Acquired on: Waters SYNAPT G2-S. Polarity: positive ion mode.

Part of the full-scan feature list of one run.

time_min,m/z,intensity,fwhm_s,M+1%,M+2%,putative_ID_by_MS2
13.13,536.162,1.9e3,52,-,-,
13.13,747.503,1.9e3,16,-,-,
13.13,658.607,1.2e3,50,-,-,
13.13,745.558,1.1e3,71,-,-,
13.13,831.578,1.1e3,37,-,-,
13.13,633.497,9.4e2,28,-,-,
13.13,538.161,8.7e2,35,-,-,
13.13,954.674,8.2e2,33,-,-,
13.13,841.638,7.4e2,35,-,-,
13.13,777.558,7.0e2,17,-,-,
13.16,731.496,2.1e3,19,47,-,
13.16,717.549,9.9e2,22,-,-,
13.16,837.681,9.0e2,23,71,-,
13.16,881.677,8.0e2,33,-,-,
13.16,656.531,7.7e2,22,-,-,
13.16,775.572,7.7e2,14,-,-,
13.16,519.332,7.5e2,17,-,-,
13.16,468.375,7.2e2,72,-,-,
13.16,859.566,7.0e2,27,-,-,
13.19,269.098,4.6e4,14,16,4,2;4-Diethyl-thioxanthen-9-one; C17H16OS [M+H]+
13.19,897.669,2.2e3,16,-,-,
13.19,717.528,1.9e3,37,-,-,
13.19,241.067,1.6e3,14,-,-,
13.19,650.641,1.4e3,74,-,-,
13.19,537.163,1.1e3,43,-,-,
13.19,441.295,1.1e3,66,-,-,
13.19,927.650,1.0e3,27,-,-,
13.19,735.538,9.7e2,52,-,-,
13.19,802.588,8.8e2,48,-,-,
13.19,755.535,8.7e2,31,-,-,
13.23,615.495,3.3e3,105,56,-,
13.23,668.616,3.0e3,12,-,-,
13.23,638.605,2.6e3,14,41,-,
13.23,811.611,2.2e3,94,-,-,
13.23,827.590,1.9e3,76,-,-,
13.23,851.617,1.8e3,19,-,-,
13.23,721.559,1.3e3,49,-,-,
13.23,791.543,1.3e3,35,-,-,
13.23,654.526,1.3e3,66,-,-,
13.23,973.658,1.3e3,58,-,-,
13.23,794.609,1.2e3,97,-,-,
13.23,628.512,1.2e3,73,-,-,
13.23,759.511,1.2e3,41,-,-,
13.23,997.684,1.2e3,25,-,-,
13.23,804.546,1.1e3,89,-,-,
13.23,931.660,1.0e3,29,-,-,
13.23,657.513,1.0e3,18,-,-,
13.23,775.524,9.6e2,17,-,-,
13.23,654.454,9.4e2,107,-,-,
13.23,676.459,9.3e2,52,-,-,
13.23,761.534,9.0e2,25,-,-,
13.23,966.701,8.5e2,43,-,-,
13.23,925.618,8.1e2,39,-,-,
13.23,675.512,8.0e2,25,-,-,
13.23,606.475,7.9e2,68,-,-,
13.23,977.661,7.8e2,14,-,-,
13.23,780.592,7.5e2,19,-,-,
13.23,916.691,7.4e2,29,-,-,
13.28,955.670,3.3e3,46,-,-,
13.28,815.548,1.5e3,21,-,-,
13.28,874.674,1.1e3,18,-,-,
13.28,875.591,9.7e2,31,-,-,
13.28,190.108,9.3e2,97,-,-,
13.28,659.519,8.9e2,16,-,-,
13.28,776.568,7.6e2,64,-,-,
13.32,971.670,1.6e3,16,-,-,
13.32,796.619,1.5e3,31,-,-,
13.32,831.561,1.2e3,12,-,-,
13.32,297.216,1.1e3,64,-,-,
13.32,829.609,1.1e3,58,-,-,
13.32,801.558,9.5e2,17,-,-,
13.32,819.565,9.2e2,44,-,-,
13.32,796.601,7.6e2,14,-,-,
13.32,865.610,7.1e2,37,-,-,
13.32,774.581,7.1e2,14,-,-,
13.35,369.350,9.0e3,110,29,-,
13.35,659.483,2.5e3,56,-,-,
13.35,592.498,1.8e3,110,-,-,
13.35,958.686,1.8e3,39,-,-,
13.35,643.524,1.6e3,23,-,-,
13.35,552.504,1.6e3,89,-,-,
13.35,896.459,1.4e3,16,-,-,
13.35,311.255,1.4e3,29,-,-,
13.35,797.552,1.3e3,64,-,-,
13.35,788.569,1.1e3,68,-,-,
13.35,729.522,1.0e3,60,-,-,
13.35,833.549,1.0e3,54,-,-,
13.35,856.574,9.6e2,29,-,-,
13.35,840.599,8.7e2,24,-,-,
13.35,747.519,8.7e2,14,-,-,
13.35,597.485,8.5e2,73,-,-,
13.35,829.547,8.5e2,10,-,-,
13.35,813.618,8.4e2,24,-,-,
13.35,789.525,7.9e2,29,-,-,
13.35,658.506,7.4e2,70,-,-,
13.39,731.483,3.1e3,31,35,-,
13.39,851.606,3.1e3,35,-,-,
13.39,575.500,2.4e3,101,47,-,
13.39,867.576,2.3e3,27,85,-,
13.39,467.371,2.3e3,111,-,-,
